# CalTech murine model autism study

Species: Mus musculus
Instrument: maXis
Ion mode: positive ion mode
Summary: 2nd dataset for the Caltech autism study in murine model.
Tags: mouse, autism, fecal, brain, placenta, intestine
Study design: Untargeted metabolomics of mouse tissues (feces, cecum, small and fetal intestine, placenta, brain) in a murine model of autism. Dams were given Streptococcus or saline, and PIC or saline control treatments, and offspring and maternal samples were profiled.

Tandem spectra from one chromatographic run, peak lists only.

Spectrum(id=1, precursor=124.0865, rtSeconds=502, ms2=[(123.0931, 318), (124.0473, 122), (124.0870, 999), (124.1123, 70)])

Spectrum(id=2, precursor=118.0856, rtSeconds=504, ms2=[(116.9745, 123), (117.9533, 80), (117.9780, 63), (118.0861, 999)])

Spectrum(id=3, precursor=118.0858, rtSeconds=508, ms2=[(116.9735, 170), (117.9604, 98), (117.9746, 102), (118.0870, 999)])

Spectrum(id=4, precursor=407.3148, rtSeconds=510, ms2=[(126.9718, 102), (184.0752, 183), (333.7005, 157), (335.1660, 150), (337.1609, 166), (339.1523, 112), (339.2220, 141), (340.2191, 106), (387.2502, 112), (407.3137, 999)])

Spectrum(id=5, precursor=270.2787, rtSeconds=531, ms2=[(250.2702, 104), (270.2794, 999)])

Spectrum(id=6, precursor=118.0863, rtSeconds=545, ms2=[(98.9881, 60), (118.0869, 999)])

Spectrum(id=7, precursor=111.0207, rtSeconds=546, ms2=[(86.9972, 97), (88.0045, 394), (96.0109, 117), (97.0087, 999), (98.0073, 117), (100.0133, 678), (106.0152, 438), (107.0098, 174), (109.0195, 241), (111.0204, 117)])

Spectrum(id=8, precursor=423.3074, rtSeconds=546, ms2=[(155.0140, 88), (174.9890, 86), (191.9971, 67), (193.0206, 79), (337.1141, 75), (359.1996, 81), (382.2212, 117), (395.2366, 71), (421.2291, 81), (423.3083, 999)])

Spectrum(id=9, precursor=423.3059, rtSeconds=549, ms2=[(99.1205, 116), (155.9984, 80), (339.1755, 97), (355.2622, 105), (362.9666, 89), (365.6926, 89), (395.2322, 160), (400.2381, 100), (421.2267, 219), (423.3027, 999)])

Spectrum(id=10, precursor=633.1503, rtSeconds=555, ms2=[(227.0406, 64), (285.0084, 51), (287.0100, 54), (300.0614, 54), (301.0594, 60), (344.0057, 52), (358.0662, 49), (373.0974, 78), (630.4505, 99), (633.1510, 999)])

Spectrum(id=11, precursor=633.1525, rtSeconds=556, ms2=[(83.0851, 76), (299.0559, 65), (300.0664, 78), (343.9680, 70), (373.0987, 70), (471.2805, 52), (476.7586, 52), (571.3629, 76), (630.4506, 52), (633.1470, 999)])

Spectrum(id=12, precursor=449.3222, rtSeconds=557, ms2=[(125.0295, 60), (127.0151, 60), (155.0055, 69), (224.0961, 62), (306.2936, 56), (311.0483, 79), (352.9648, 71), (359.2443, 56), (447.2950, 129), (449.3231, 999)])

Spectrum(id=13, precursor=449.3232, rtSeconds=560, ms2=[(185.0771, 93), (187.0388, 110), (189.0024, 97), (198.9695, 106), (331.0297, 110), (339.2972, 106), (408.2290, 97), (440.0687, 97), (447.2972, 374), (449.3267, 999)])

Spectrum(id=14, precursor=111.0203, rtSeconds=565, ms2=[(79.9985, 188), (88.0042, 999), (95.0789, 115), (97.0082, 975), (100.0118, 246), (101.0060, 254), (106.0148, 679), (109.0194, 164)])

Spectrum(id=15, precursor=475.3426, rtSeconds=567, ms2=[(176.1065, 85), (191.9418, 101), (195.0494, 79), (258.1868, 126), (272.1026, 119), (303.0578, 79), (359.2671, 101), (433.2228, 91), (473.3655, 91), (475.3414, 999)])

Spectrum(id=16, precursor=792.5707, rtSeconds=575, ms2=[(184.0731, 999), (185.0755, 140), (605.5500, 206), (606.5546, 85), (651.5321, 96), (653.5485, 53), (788.6157, 137), (789.6238, 166), (790.5566, 65), (790.6191, 51)])

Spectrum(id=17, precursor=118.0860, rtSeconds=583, ms2=[(117.9679, 64), (118.0472, 61), (118.0857, 999)])

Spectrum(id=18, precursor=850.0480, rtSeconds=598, ms2=[(146.9813, 252), (184.0721, 420), (305.9798, 225), (667.6439, 267), (684.6603, 278), (685.6532, 389), (780.5438, 233), (807.9861, 999), (809.0042, 374), (850.0433, 507)])

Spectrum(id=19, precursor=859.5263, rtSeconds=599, ms2=[(184.0738, 886), (207.9941, 203), (283.0168, 255), (313.2764, 207), (597.4803, 239), (599.5038, 999), (600.5024, 253), (601.5146, 327), (603.5344, 354), (859.5375, 244)])

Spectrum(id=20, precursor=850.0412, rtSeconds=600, ms2=[(184.0722, 420), (305.9800, 237), (339.9382, 155), (684.6422, 370), (685.6577, 187), (780.5524, 250), (808.0012, 999), (809.0131, 149), (846.5768, 142), (850.0408, 392)])

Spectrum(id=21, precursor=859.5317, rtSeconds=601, ms2=[(184.0723, 643), (207.9967, 271), (283.0208, 393), (599.5021, 999), (600.5089, 741), (601.5156, 412), (602.5194, 316), (603.5313, 210), (857.5219, 330), (859.5257, 651)])

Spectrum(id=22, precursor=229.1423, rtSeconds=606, ms2=[(120.9650, 39), (130.0865, 91), (147.9497, 49), (148.0334, 113), (165.9653, 116), (188.9757, 95), (192.0023, 63), (229.1398, 999)])

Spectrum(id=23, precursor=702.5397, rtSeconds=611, ms2=[(184.0728, 999), (279.2681, 122), (313.2736, 150), (337.2702, 136), (339.2885, 765), (340.2955, 176), (364.2586, 259), (561.5182, 304), (700.5264, 192), (702.5355, 657)])

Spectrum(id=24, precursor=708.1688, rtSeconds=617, ms2=[(124.9969, 84), (184.0732, 828), (339.2896, 162), (341.2918, 255), (358.0684, 103), (373.1014, 117), (571.4639, 112), (704.5616, 124), (706.5539, 115), (708.1675, 999)])

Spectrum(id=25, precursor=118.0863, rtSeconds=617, ms2=[(76.9413, 133), (118.0858, 999)])

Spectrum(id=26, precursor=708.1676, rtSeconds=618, ms2=[(184.0711, 249), (185.0758, 65), (223.0636, 49), (227.0469, 40), (341.3004, 39), (356.0685, 66), (362.0217, 36), (704.5590, 67), (706.5660, 95), (708.1683, 999)])

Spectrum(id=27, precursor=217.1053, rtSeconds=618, ms2=[(132.0562, 50), (151.0137, 110), (159.0439, 96), (171.0520, 124), (174.9473, 55), (203.8774, 133), (217.1059, 999)])

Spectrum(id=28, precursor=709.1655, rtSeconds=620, ms2=[(146.9818, 44), (184.0530, 64), (184.0742, 437), (185.0855, 73), (302.0596, 54), (706.5453, 118), (707.1690, 999), (707.4822, 64), (707.5604, 51), (709.1714, 484)])

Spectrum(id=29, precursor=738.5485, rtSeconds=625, ms2=[(125.0015, 54), (184.0722, 999), (185.0756, 49), (597.4852, 186), (598.4956, 121), (603.5410, 36), (734.5740, 34), (735.5699, 97), (736.5784, 49), (738.5482, 923)])

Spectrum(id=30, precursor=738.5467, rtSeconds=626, ms2=[(124.9978, 47), (184.0728, 816), (185.0770, 101), (484.3366, 56), (597.4954, 63), (598.4923, 41), (603.5260, 54), (734.5614, 47), (735.5734, 122), (738.5496, 999)])
